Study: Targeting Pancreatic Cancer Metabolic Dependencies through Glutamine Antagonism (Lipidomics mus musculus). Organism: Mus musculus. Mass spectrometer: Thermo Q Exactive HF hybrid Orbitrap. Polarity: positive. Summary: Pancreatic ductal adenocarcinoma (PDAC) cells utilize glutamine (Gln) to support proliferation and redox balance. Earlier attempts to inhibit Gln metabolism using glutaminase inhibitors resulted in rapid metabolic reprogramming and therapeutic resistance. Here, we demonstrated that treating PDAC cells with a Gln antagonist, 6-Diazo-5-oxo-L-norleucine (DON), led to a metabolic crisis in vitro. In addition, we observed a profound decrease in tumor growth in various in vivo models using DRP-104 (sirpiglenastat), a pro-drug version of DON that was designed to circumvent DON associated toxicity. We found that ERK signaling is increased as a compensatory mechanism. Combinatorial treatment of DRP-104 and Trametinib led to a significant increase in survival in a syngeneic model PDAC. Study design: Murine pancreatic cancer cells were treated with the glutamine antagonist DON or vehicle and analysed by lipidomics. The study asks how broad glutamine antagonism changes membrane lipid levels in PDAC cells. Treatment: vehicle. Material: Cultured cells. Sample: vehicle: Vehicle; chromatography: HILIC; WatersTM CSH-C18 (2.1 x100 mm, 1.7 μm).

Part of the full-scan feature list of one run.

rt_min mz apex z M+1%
14.46 587.539 4.3e4 - -
14.48 684.556 1.2e5 - -
14.48 689.512 8.6e4 - -
14.48 792.551 7.0e4 - -
14.48 826.632 6.7e4 1 43
14.48 420.278 2.8e4 - -
14.48 633.532 2.3e4 - -
14.48 462.363 2.0e4 - -
14.48 615.179 1.8e4 - -
14.50 1265.845 1.5e5 - -
14.50 758.569 8.0e4 1 53
14.50 831.484 7.9e4 - -
14.50 860.613 7.6e4 1 55
14.50 1454.093 7.0e4 1 85
14.50 740.559 6.9e4 1 34
14.50 613.480 5.9e4 - -
14.50 1478.088 3.6e4 - -
14.50 800.512 3.1e4 - -
14.50 474.268 3.0e4 - -
14.50 492.263 1.8e4 - -
14.50 760.219 1.8e4 - -
14.53 796.522 1.5e5 - -
14.53 834.598 1.5e5 1 48
14.53 800.556 1.4e5 1 39
14.53 782.570 6.3e4 - -
14.53 822.538 5.4e4 - -
14.53 381.297 3.6e4 - -
14.53 1502.089 2.9e4 - -
14.53 528.499 2.8e4 - -
14.53 1452.072 2.5e4 - -
14.53 506.420 2.1e4 - -
14.53 394.295 2.0e4 - -
14.53 533.403 1.8e4 - -
14.53 799.509 1.8e4 - -
14.55 772.522 1.8e5 1 34
14.55 521.454 6.0e4 - -
14.55 857.500 5.3e4 - -
14.55 512.504 2.6e4 - -
14.58 649.538 1.1e5 1 43
14.58 355.149 2.1e4 - -
14.58 356.069 2.0e4 - -
14.60 784.583 1.8e5 - -
14.60 820.619 9.5e4 - -
14.60 547.470 7.1e4 - -
14.60 507.477 5.4e4 - -
14.60 644.583 4.5e4 - -
14.60 609.545 3.6e4 - -
14.60 668.263 2.6e4 - -
14.60 482.405 1.8e4 - -
14.63 536.165 2.2e5 - -
14.63 563.540 2.1e5 - -
14.63 742.575 1.5e5 1 62
14.63 754.281 9.5e4 1 70
14.63 784.622 9.1e4 - -
14.63 1430.092 8.2e4 - -
14.63 1456.106 7.0e4 1 102
14.63 525.488 6.9e4 1 51
14.63 618.546 6.9e4 - -
14.63 740.266 6.1e4 1 53
14.63 685.609 5.0e4 - -
14.63 859.516 4.5e4 - -
14.63 1480.103 4.2e4 - -
14.63 712.234 4.2e4 1 45
14.63 669.178 3.6e4 - -
14.63 687.450 2.6e4 - -
14.63 441.297 2.4e4 - -
14.63 519.415 2.3e4 - -
14.63 599.460 1.8e4 - -
14.63 587.445 1.8e4 - -
14.65 563.464 2.2e5 - -
14.65 523.472 1.5e5 - -
14.65 355.070 1.0e5 - -
14.65 589.555 8.9e4 - -
14.65 869.560 6.5e4 1 42
14.65 1515.152 5.5e4 - -
14.65 806.605 3.8e4 - -
14.65 673.453 3.5e4 - -
14.65 716.521 3.1e4 - -
14.65 529.392 2.9e4 - -
14.65 681.578 2.8e4 - -
14.65 766.553 2.4e4 - -
14.65 351.250 2.0e4 - -
14.65 369.238 1.9e4 - -
14.65 357.066 1.9e4 - -
14.65 521.118 1.7e4 - -
14.65 583.541 1.7e4 - -
14.68 796.585 2.2e5 1 45
14.68 826.572 2.1e5 1 42
14.68 864.647 1.8e5 1 48
14.68 823.606 1.4e5 1 23
14.68 921.591 8.1e4 1 52
14.68 429.089 7.4e4 - -
14.68 893.609 7.1e4 - -
14.68 868.557 6.8e4 - -
14.68 852.587 6.5e4 - -
14.68 849.624 4.7e4 - -
14.68 615.399 4.3e4 - -
14.68 980.554 2.5e4 - -
14.68 603.462 2.2e4 - -
14.68 380.279 2.1e4 - -
14.68 470.420 2.0e4 - -
14.68 389.293 2.0e4 - -
14.68 572.362 1.7e4 - -
14.68 760.585 1.6e4 - -
14.68 778.659 1.5e4 - -
14.70 634.541 1.9e5 1 43
14.70 567.498 9.2e4 - -
14.70 639.496 8.7e4 - -
14.70 740.559 7.5e4 - -
14.70 551.504 5.4e4 - -
14.70 918.628 5.2e4 1 79
14.70 809.619 2.9e4 - -
14.70 414.231 1.4e4 - -
14.73 660.556 2.3e5 1 43
14.73 665.511 1.2e5 - -
14.73 605.455 1.1e5 1 48
14.73 674.458 4.1e4 - -
14.73 1182.792 2.8e4 1 74
14.75 821.622 6.8e4 - -
14.75 717.562 4.6e4 - -
14.75 675.553 3.4e4 - -
14.75 568.530 2.9e4 - -
14.75 547.400 1.5e4 - -
14.77 786.637 2.1e5 1 47
14.77 782.603 1.8e5 1 40
14.77 631.470 1.5e5 1 44
14.77 1146.326 1.2e5 1 102
14.77 1187.352 9.3e4 1 103
14.77 593.514 7.0e4 1 43
14.77 573.485 4.7e4 1 53
14.77 686.449 3.4e4 - -
14.77 808.619 3.1e4 - -
14.77 630.544 2.7e4 - -
14.77 572.450 2.7e4 - -
14.77 613.476 2.1e4 - -
14.77 520.436 1.5e4 - -
14.80 778.573 1.1e5 - -
14.80 822.637 8.9e4 1 55
14.80 609.593 3.2e4 - -
14.82 742.575 6.7e4 - -
14.82 776.616 6.0e4 - -
14.82 862.629 4.5e4 1 70
14.82 462.362 1.8e4 - -
14.84 796.620 1.5e5 - -
14.84 605.550 1.4e5 - -
14.84 776.557 7.2e4 - -
14.84 794.567 5.4e4 1 41
14.84 618.545 4.5e4 - -
14.84 479.443 2.1e4 - -
14.84 414.269 1.8e4 - -
14.84 385.226 1.5e4 - -
14.84 504.353 1.5e4 - -
14.87 716.559 2.3e5 1 46
14.87 875.510 1.7e5 1 47
14.87 809.650 1.0e5 1 59
14.87 782.650 9.6e4 - -
14.87 822.601 7.9e4 - -
14.87 665.263 7.0e4 1 54
14.87 853.529 5.9e4 - -
14.87 607.210 4.8e4 1 52
14.87 601.519 4.4e4 - -
14.87 577.480 3.7e4 - -
14.87 739.544 3.7e4 - -
14.87 623.501 3.7e4 - -
14.87 644.561 3.4e4 - -
14.87 668.262 2.3e4 - -
14.87 816.549 2.2e4 - -
14.87 374.326 1.6e4 - -
14.87 369.122 1.5e4 - -
14.87 455.312 1.4e4 - -
14.87 393.290 1.4e4 - -
14.90 778.616 1.7e5 - -
14.90 846.620 1.5e5 1 55
14.90 868.603 4.7e4 1 46
14.90 872.637 4.3e4 - -
14.90 890.586 2.6e4 - -
14.90 639.612 2.2e4 - -
14.90 371.162 1.9e4 - -
14.90 705.526 1.9e4 - -
14.90 894.622 1.8e4 - -
14.90 619.530 1.5e4 - -
14.92 641.512 2.2e5 1 39
14.92 613.540 1.3e5 1 46
14.92 848.652 8.3e4 1 60
14.92 640.564 6.4e4 - -
14.92 618.582 6.3e4 - -
14.92 677.583 5.6e4 1 54
14.92 676.635 5.0e4 - -
14.92 657.486 2.3e4 - -
14.94 635.522 1.7e5 - -
14.94 746.606 1.1e5 1 42
14.94 835.666 8.0e4 1 57
14.94 808.666 7.8e4 1 40
14.94 831.695 6.6e4 - -
14.94 906.628 5.3e4 - -
14.94 668.619 3.3e4 - -
14.94 356.291 1.9e4 - -
14.96 778.572 1.8e5 1 37
14.96 800.554 7.6e4 1 38
14.96 820.620 7.6e4 1 48
